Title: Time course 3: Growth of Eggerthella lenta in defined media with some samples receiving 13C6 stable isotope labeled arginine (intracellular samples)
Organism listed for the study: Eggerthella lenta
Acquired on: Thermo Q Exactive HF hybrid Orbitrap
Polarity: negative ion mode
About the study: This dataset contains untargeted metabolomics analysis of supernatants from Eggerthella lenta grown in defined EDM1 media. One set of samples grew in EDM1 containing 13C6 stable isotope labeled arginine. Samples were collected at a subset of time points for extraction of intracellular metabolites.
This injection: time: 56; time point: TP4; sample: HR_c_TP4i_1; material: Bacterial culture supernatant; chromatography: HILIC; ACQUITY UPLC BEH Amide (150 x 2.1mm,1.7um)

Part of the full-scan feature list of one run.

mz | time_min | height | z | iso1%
212.131 | 3.31 | 2.1e4 | - | -
187.908 | 3.31 | 1.7e4 | - | -
91.000 | 3.31 | 1.5e4 | - | -
248.887 | 3.31 | 1.2e4 | - | -
140.986 | 3.36 | 5.3e4 | - | -
90.988 | 3.36 | 4.6e4 | - | -
171.043 | 3.36 | 4.3e4 | - | -
61.980 | 3.36 | 4.1e4 | - | -
187.816 | 3.36 | 1.3e4 | - | -
173.040 | 3.36 | 1.3e4 | - | -
143.035 | 3.36 | 1.2e4 | - | -
112.981 | 3.36 | 1.2e4 | - | -
190.978 | 3.37 | 1.5e4 | - | -
198.062 | 3.39 | 1.7e4 | - | -
112.965 | 3.41 | 3.1e4 | - | -
190.925 | 3.42 | 3.1e4 | - | -
234.934 | 3.42 | 2.0e4 | - | -
187.857 | 3.42 | 1.8e4 | - | -
93.046 | 3.44 | 1.3e5 | - | -
140.986 | 3.46 | 5.5e4 | - | -
133.051 | 3.46 | 4.2e4 | - | -
212.132 | 3.46 | 2.4e4 | - | -
146.972 | 3.46 | 1.7e4 | - | -
282.966 | 3.46 | 1.4e4 | - | -
100.934 | 3.47 | 1.8e5 | - | -
86.000 | 3.47 | 8.6e4 | - | -
91.020 | 3.47 | 5.3e4 | - | -
165.023 | 3.47 | 3.9e4 | - | -
113.008 | 3.47 | 3.2e4 | - | -
335.891 | 3.47 | 2.9e4 | - | -
128.878 | 3.47 | 1.8e4 | - | -
122.976 | 3.47 | 1.4e4 | - | -
145.862 | 3.47 | 1.3e4 | - | -
260.916 | 3.47 | 1.2e4 | - | -
191.928 | 3.49 | 1.9e4 | - | -
212.087 | 3.49 | 1.3e4 | - | -
177.903 | 3.51 | 1.3e4 | - | -
146.972 | 3.51 | 1.3e4 | - | -
352.881 | 3.53 | 1.3e4 | - | -
89.025 | 3.55 | 1.4e5 | - | -
190.882 | 3.56 | 1.8e4 | - | -
116.921 | 3.58 | 4.9e4 | - | -
206.922 | 3.60 | 1.4e4 | - | -
212.086 | 3.60 | 1.4e4 | - | -
231.051 | 3.60 | 1.3e4 | - | -
162.940 | 3.60 | 1.3e4 | - | -
173.926 | 3.62 | 1.1e5 | - | -
140.986 | 3.62 | 5.9e4 | - | -
129.976 | 3.62 | 4.5e4 | - | -
249.922 | 3.62 | 2.5e4 | - | -
247.892 | 3.62 | 1.9e4 | - | -
146.971 | 3.62 | 1.8e4 | - | -
244.897 | 3.62 | 1.2e4 | - | -
119.947 | 3.63 | 2.7e4 | - | -
190.879 | 3.63 | 1.8e4 | - | -
225.088 | 3.63 | 1.8e4 | - | -
146.941 | 3.63 | 1.5e4 | - | -
90.987 | 3.64 | 5.0e4 | - | -
113.926 | 3.64 | 2.2e4 | - | -
169.051 | 3.64 | 1.6e4 | - | -
229.039 | 3.69 | 1.7e4 | - | -
112.991 | 3.69 | 1.5e4 | - | -
99.009 | 3.72 | 8.4e4 | - | -
128.010 | 3.72 | 2.5e4 | - | -
89.040 | 3.72 | 1.5e4 | - | -
190.859 | 3.73 | 2.5e4 | - | -
297.869 | 3.73 | 1.9e4 | - | -
91.000 | 3.73 | 1.7e4 | - | -
284.932 | 3.74 | 2.8e4 | - | -
199.942 | 3.74 | 2.7e4 | - | -
172.954 | 3.74 | 2.3e4 | - | -
191.928 | 3.74 | 1.9e4 | - | -
187.813 | 3.74 | 1.7e4 | - | -
117.027 | 3.74 | 1.4e4 | - | -
364.874 | 3.74 | 1.3e4 | - | -
117.021 | 3.75 | 7.9e4 | - | -
117.042 | 3.75 | 6.3e4 | - | -
277.861 | 3.75 | 3.5e4 | - | -
91.006 | 3.75 | 3.3e4 | - | -
269.911 | 3.75 | 3.1e4 | - | -
299.866 | 3.75 | 1.8e4 | - | -
281.855 | 3.75 | 1.3e4 | - | -
185.007 | 3.77 | 4.2e4 | - | -
282.841 | 3.77 | 3.8e4 | - | -
279.858 | 3.77 | 3.8e4 | - | -
296.930 | 3.77 | 3.3e4 | - | -
218.945 | 3.77 | 2.7e4 | - | -
284.838 | 3.77 | 2.5e4 | - | -
298.931 | 3.77 | 2.4e4 | - | -
379.865 | 3.77 | 1.7e4 | - | -
112.980 | 3.77 | 1.3e4 | - | -
216.944 | 3.78 | 1.6e5 | - | -
73.030 | 3.78 | 1.5e5 | - | -
99.009 | 3.78 | 1.2e5 | - | -
206.915 | 3.78 | 1.1e5 | - | -
233.936 | 3.78 | 1.0e5 | - | -
201.997 | 3.78 | 9.0e4 | - | -
257.948 | 3.78 | 5.3e4 | - | -
241.885 | 3.78 | 4.6e4 | - | -
208.912 | 3.78 | 3.9e4 | - | -
161.026 | 3.78 | 3.9e4 | - | -
288.966 | 3.78 | 3.8e4 | - | -
243.881 | 3.78 | 2.7e4 | - | -
235.920 | 3.78 | 2.2e4 | - | -
222.830 | 3.78 | 2.2e4 | - | -
174.978 | 3.78 | 2.0e4 | - | -
260.970 | 3.78 | 2.0e4 | - | -
253.827 | 3.78 | 1.7e4 | - | -
311.925 | 3.78 | 1.5e4 | - | -
229.033 | 3.78 | 1.4e4 | - | -
237.931 | 3.78 | 1.3e4 | - | -
231.012 | 3.78 | 1.3e4 | - | -
257.028 | 3.79 | 3.3e4 | - | -
199.805 | 3.79 | 3.1e4 | - | -
261.942 | 3.79 | 1.9e4 | - | -
310.947 | 3.79 | 1.9e4 | - | -
301.896 | 3.79 | 1.7e4 | - | -
356.172 | 3.79 | 1.3e4 | - | -
318.912 | 3.79 | 1.3e4 | - | -
99.045 | 3.80 | 2.4e4 | - | -
143.035 | 3.81 | 1.3e5 | 1 | 7
224.827 | 3.81 | 2.3e4 | - | -
301.922 | 3.81 | 1.5e4 | - | -
117.012 | 3.81 | 1.2e4 | - | -
258.819 | 3.84 | 2.0e4 | - | -
116.997 | 3.85 | 3.3e4 | - | -
122.025 | 3.85 | 1.8e4 | - | -
214.939 | 3.85 | 1.7e4 | - | -
187.857 | 3.85 | 1.7e4 | - | -
176.039 | 3.85 | 1.5e4 | - | -
231.870 | 3.85 | 1.4e4 | - | -
265.148 | 3.86 | 2.4e4 | - | -
246.928 | 3.86 | 1.2e4 | - | -
188.862 | 3.88 | 3.4e4 | - | -
165.023 | 3.88 | 3.2e4 | - | -
145.924 | 3.88 | 2.6e4 | - | -
263.890 | 3.88 | 2.0e4 | - | -
354.032 | 3.88 | 1.4e4 | - | -
135.011 | 3.89 | 6.6e4 | - | -
91.020 | 3.89 | 5.1e4 | - | -
61.997 | 3.89 | 4.3e4 | - | -
89.040 | 3.89 | 3.2e4 | - | -
187.909 | 3.89 | 1.7e4 | - | -
228.905 | 3.89 | 1.3e4 | - | -
91.007 | 3.90 | 3.1e4 | - | -
190.950 | 3.91 | 1.5e4 | - | -
215.886 | 3.93 | 1.6e4 | - | -
89.021 | 3.93 | 1.5e4 | - | -
212.063 | 3.93 | 1.4e4 | - | -
100.934 | 3.94 | 1.9e5 | - | -
174.002 | 3.94 | 3.9e4 | - | -
89.009 | 3.94 | 3.6e4 | - | -
185.013 | 3.94 | 3.1e4 | - | -
214.824 | 3.94 | 1.6e4 | - | -
146.907 | 3.94 | 1.4e4 | - | -
270.936 | 3.94 | 1.4e4 | - | -
273.901 | 3.94 | 1.3e4 | - | -
102.957 | 3.95 | 1.6e4 | - | -
129.056 | 3.96 | 7.2e4 | - | -
293.176 | 3.96 | 4.8e4 | - | -
100.934 | 3.98 | 1.9e5 | - | -
171.947 | 3.98 | 1.4e5 | - | -
315.834 | 3.98 | 5.5e4 | - | -
178.920 | 3.98 | 5.0e4 | - | -
157.012 | 3.98 | 4.1e4 | - | -
205.940 | 3.98 | 3.3e4 | - | -
112.989 | 3.98 | 3.1e4 | - | -
229.952 | 3.98 | 2.9e4 | - | -
114.024 | 3.98 | 2.2e4 | - | -
243.968 | 3.98 | 1.7e4 | - | -
91.029 | 3.98 | 1.7e4 | - | -
146.971 | 3.98 | 1.6e4 | - | -
115.021 | 3.99 | 8.3e4 | - | -
261.893 | 3.99 | 2.8e4 | - | -
256.937 | 3.99 | 1.7e4 | - | -
325.862 | 4.00 | 2.5e4 | - | -
241.916 | 4.00 | 2.3e4 | - | -
294.897 | 4.00 | 1.7e4 | - | -
112.981 | 4.00 | 1.7e4 | - | -
113.007 | 4.01 | 3.9e4 | - | -
231.866 | 4.01 | 1.2e4 | - | -
311.169 | 4.03 | 2.4e4 | - | -
231.998 | 4.03 | 1.6e4 | - | -
167.837 | 4.03 | 1.3e4 | - | -
191.855 | 4.04 | 1.3e5 | - | -
188.949 | 4.04 | 1.2e5 | - | -
185.866 | 4.04 | 8.6e4 | - | -
164.836 | 4.04 | 8.6e4 | - | -
259.816 | 4.04 | 6.7e4 | - | -
197.808 | 4.04 | 6.5e4 | - | -
233.930 | 4.04 | 6.3e4 | - | -
90.028 | 4.04 | 6.2e4 | 1 | 10
195.811 | 4.04 | 5.6e4 | - | -
197.963 | 4.04 | 5.4e4 | - | -
219.845 | 4.04 | 4.2e4 | - | -
160.044 | 4.04 | 3.8e4 | - | -
317.830 | 4.04 | 3.5e4 | - | -
144.959 | 4.04 | 3.1e4 | - | -
221.903 | 4.04 | 2.9e4 | - | -
213.890 | 4.04 | 2.8e4 | - | -
221.843 | 4.04 | 2.7e4 | - | -
326.037 | 4.04 | 2.6e4 | - | -
268.935 | 4.04 | 2.5e4 | - | -
256.822 | 4.04 | 1.7e4 | - | -
142.982 | 4.04 | 1.6e4 | - | -
121.944 | 4.04 | 1.4e4 | - | -
142.929 | 4.04 | 1.4e4 | - | -
357.881 | 4.04 | 1.3e4 | - | -
146.973 | 4.04 | 1.3e4 | - | -
240.856 | 4.04 | 1.3e4 | - | -
225.964 | 4.04 | 1.3e4 | - | -
299.919 | 4.05 | 9.4e4 | 1 | 22
90.987 | 4.05 | 3.9e4 | - | -
325.184 | 4.05 | 3.5e4 | - | -
447.135 | 4.05 | 2.6e4 | - | -
267.874 | 4.05 | 2.1e4 | - | -
175.981 | 4.05 | 2.0e4 | - | -
333.839 | 4.05 | 1.7e4 | - | -
172.947 | 4.05 | 1.6e4 | - | -
190.878 | 4.05 | 1.3e4 | - | -
187.812 | 4.05 | 1.3e4 | - | -
265.877 | 4.06 | 6.4e4 | - | -
238.858 | 4.06 | 2.2e4 | - | -
124.984 | 4.06 | 1.4e4 | - | -
186.864 | 4.06 | 1.3e4 | - | -
91.009 | 4.08 | 1.8e4 | - | -
125.873 | 4.08 | 1.6e4 | - | -
114.990 | 4.08 | 1.6e4 | - | -
226.979 | 4.08 | 1.3e4 | - | -
178.815 | 4.09 | 1.8e5 | - | -
78.919 | 4.09 | 9.9e4 | - | -
176.817 | 4.11 | 1.0e5 | - | -
180.813 | 4.11 | 7.6e4 | - | -
339.200 | 4.11 | 1.4e4 | - | -
182.811 | 4.11 | 1.4e4 | - | -
100.961 | 4.13 | 2.5e4 | - | -
299.772 | 4.14 | 1.3e5 | - | -
241.758 | 4.14 | 9.4e4 | - | -
239.761 | 4.14 | 5.0e4 | - | -
243.755 | 4.14 | 4.7e4 | - | -
265.793 | 4.14 | 2.6e4 | - | -
91.000 | 4.14 | 2.0e4 | - | -
245.752 | 4.14 | 2.0e4 | - | -
259.732 | 4.14 | 1.5e4 | - | -
100.041 | 4.14 | 1.3e4 | - | -
301.769 | 4.15 | 2.0e5 | 1 | 8
163.897 | 4.15 | 6.9e4 | - | -
165.894 | 4.15 | 6.8e4 | - | -
91.020 | 4.15 | 5.4e4 | - | -
113.009 | 4.15 | 3.7e4 | - | -
89.041 | 4.15 | 2.6e4 | - | -
222.870 | 4.15 | 1.8e4 | - | -
257.734 | 4.15 | 1.6e4 | - | -
343.817 | 4.15 | 1.6e4 | - | -
303.681 | 4.17 | 4.6e4 | - | -
281.755 | 4.17 | 2.2e4 | - | -
264.823 | 4.17 | 2.2e4 | - | -
263.795 | 4.17 | 1.9e4 | - | -
268.777 | 4.17 | 1.8e4 | - | -
282.808 | 4.17 | 1.5e4 | - | -
309.743 | 4.17 | 1.5e4 | - | -
292.837 | 4.17 | 1.5e4 | - | -
289.703 | 4.18 | 7.1e4 | - | -
262.827 | 4.18 | 4.2e4 | - | -
259.837 | 4.18 | 2.4e4 | - | -
291.200 | 4.18 | 1.6e4 | - | -
224.868 | 4.18 | 1.4e4 | - | -
214.821 | 4.19 | 4.0e4 | - | -
305.679 | 4.19 | 2.7e4 | - | -
407.728 | 4.19 | 2.6e4 | - | -
257.839 | 4.19 | 2.4e4 | - | -
326.758 | 4.19 | 2.0e4 | - | -
143.912 | 4.19 | 1.9e4 | - | -
305.842 | 4.19 | 1.7e4 | - | -
203.903 | 4.19 | 1.6e4 | - | -
273.765 | 4.20 | 7.4e4 | - | -
124.924 | 4.20 | 7.0e4 | - | -
182.825 | 4.20 | 6.7e4 | - | -
90.988 | 4.20 | 5.9e4 | - | -
205.901 | 4.20 | 4.1e4 | - | -
405.731 | 4.20 | 4.0e4 | - | -
249.789 | 4.20 | 3.0e4 | - | -
251.787 | 4.20 | 2.9e4 | - | -
150.079 | 4.20 | 2.6e4 | - | -
403.733 | 4.20 | 2.4e4 | - | -
253.784 | 4.20 | 2.0e4 | - | -
277.184 | 4.20 | 2.0e4 | - | -
233.763 | 4.20 | 1.8e4 | - | -
164.093 | 4.20 | 1.7e4 | - | -
251.060 | 4.20 | 1.3e4 | - | -
409.117 | 4.20 | 1.3e4 | - | -
300.772 | 4.20 | 1.3e4 | - | -
287.705 | 4.22 | 2.0e5 | - | -
327.660 | 4.22 | 1.3e5 | - | -
387.671 | 4.22 | 9.4e4 | - | -
260.768 | 4.22 | 8.0e4 | - | -
270.946 | 4.22 | 7.6e4 | - | -
126.922 | 4.22 | 7.6e4 | - | -
265.852 | 4.22 | 7.6e4 | - | -
371.609 | 4.22 | 7.5e4 | - | -
267.850 | 4.22 | 6.9e4 | - | -
355.748 | 4.22 | 6.3e4 | - | -
295.737 | 4.22 | 6.2e4 | - | -
258.770 | 4.22 | 5.0e4 | - | -
349.714 | 4.22 | 4.9e4 | - | -
305.765 | 4.22 | 4.9e4 | - | -
262.766 | 4.22 | 4.5e4 | - | -
261.816 | 4.22 | 4.2e4 | - | -
184.823 | 4.22 | 3.6e4 | - | -
231.765 | 4.22 | 3.5e4 | - | -
180.827 | 4.22 | 3.3e4 | - | -
335.651 | 4.22 | 3.0e4 | - | -
303.786 | 4.22 | 2.8e4 | - | -
387.767 | 4.22 | 2.8e4 | - | -
158.845 | 4.22 | 2.8e4 | - | -
290.695 | 4.22 | 2.5e4 | - | -
359.783 | 4.22 | 2.5e4 | - | -
269.847 | 4.22 | 2.5e4 | - | -
162.841 | 4.22 | 2.3e4 | - | -
207.847 | 4.22 | 2.2e4 | - | -
166.844 | 4.22 | 2.1e4 | - | -
431.716 | 4.22 | 2.0e4 | - | -
106.069 | 4.22 | 1.9e4 | - | -
194.082 | 4.22 | 1.9e4 | - | -
314.725 | 4.22 | 1.8e4 | - | -
330.754 | 4.22 | 1.7e4 | - | -
177.870 | 4.22 | 1.7e4 | - | -
304.794 | 4.22 | 1.7e4 | - | -
178.844 | 4.22 | 1.6e4 | - | -
319.829 | 4.22 | 1.6e4 | - | -
385.769 | 4.22 | 1.6e4 | - | -
305.784 | 4.22 | 1.6e4 | - | -
419.707 | 4.22 | 1.5e4 | - | -
301.789 | 4.22 | 1.5e4 | - | -
214.081 | 4.22 | 1.3e4 | - | -
343.721 | 4.23 | 1.5e5 | 1 | 9
254.734 | 4.23 | 1.0e5 | - | -
283.710 | 4.23 | 9.4e4 | - | -
226.847 | 4.23 | 8.9e4 | - | -
224.849 | 4.23 | 8.4e4 | - | -
393.665 | 4.23 | 8.1e4 | - | -
379.601 | 4.23 | 6.5e4 | - | -
216.818 | 4.23 | 4.8e4 | - | -
297.734 | 4.23 | 4.7e4 | - | -
339.686 | 4.23 | 4.7e4 | - | -
341.684 | 4.23 | 4.4e4 | - | -
311.798 | 4.23 | 4.3e4 | - | -
301.683 | 4.23 | 4.1e4 | - | -
309.801 | 4.23 | 3.8e4 | - | -
353.750 | 4.23 | 3.1e4 | - | -
293.739 | 4.23 | 2.9e4 | - | -
246.746 | 4.23 | 2.7e4 | - | -
328.756 | 4.23 | 2.6e4 | - | -
383.788 | 4.23 | 2.6e4 | - | -
357.746 | 4.23 | 2.5e4 | - | -
312.727 | 4.23 | 2.4e4 | - | -
148.904 | 4.23 | 2.3e4 | - | -
209.845 | 4.23 | 2.2e4 | - | -
433.714 | 4.23 | 2.1e4 | - | -
182.857 | 4.23 | 2.1e4 | - | -
69.440 | 4.23 | 1.8e4 | - | -
229.767 | 4.23 | 1.8e4 | - | -
351.790 | 4.23 | 1.6e4 | - | -
297.147 | 4.23 | 1.6e4 | - | -
337.689 | 4.23 | 1.5e4 | - | -
422.761 | 4.23 | 1.3e4 | - | -
321.827 | 4.23 | 1.3e4 | - | -
372.738 | 4.23 | 1.2e4 | - | -
361.781 | 4.24 | 3.4e4 | - | -
91.006 | 4.24 | 3.1e4 | - | -
180.859 | 4.24 | 2.9e4 | - | -
385.787 | 4.24 | 2.8e4 | - | -
271.845 | 4.24 | 2.1e4 | - | -
330.194 | 4.24 | 1.9e4 | - | -
207.899 | 4.24 | 1.8e4 | - | -
356.677 | 4.24 | 1.8e4 | - | -
358.675 | 4.24 | 1.8e4 | - | -
307.840 | 4.24 | 1.7e4 | - | -
69.441 | 4.24 | 1.5e4 | - | -
272.944 | 4.25 | 7.0e4 | - | -
146.906 | 4.25 | 3.3e4 | - | -
243.837 | 4.26 | 7.7e4 | - | -
309.827 | 4.26 | 3.2e4 | - | -
311.825 | 4.26 | 2.7e4 | - | -
210.784 | 4.26 | 2.3e4 | - | -
168.842 | 4.26 | 1.8e4 | - | -
208.787 | 4.28 | 1.5e5 | - | -
226.761 | 4.28 | 9.0e4 | - | -
129.056 | 4.28 | 8.5e4 | - | -
329.191 | 4.28 | 7.8e4 | - | -
241.839 | 4.28 | 7.4e4 | - | -
229.815 | 4.28 | 6.3e4 | - | -
256.834 | 4.28 | 5.5e4 | - | -
187.815 | 4.28 | 5.0e4 | - | -
185.817 | 4.28 | 3.6e4 | - | -
112.964 | 4.28 | 3.0e4 | - | -
214.835 | 4.28 | 2.9e4 | - | -
257.832 | 4.28 | 2.9e4 | - | -
141.915 | 4.28 | 1.9e4 | - | -
284.806 | 4.28 | 1.9e4 | - | -
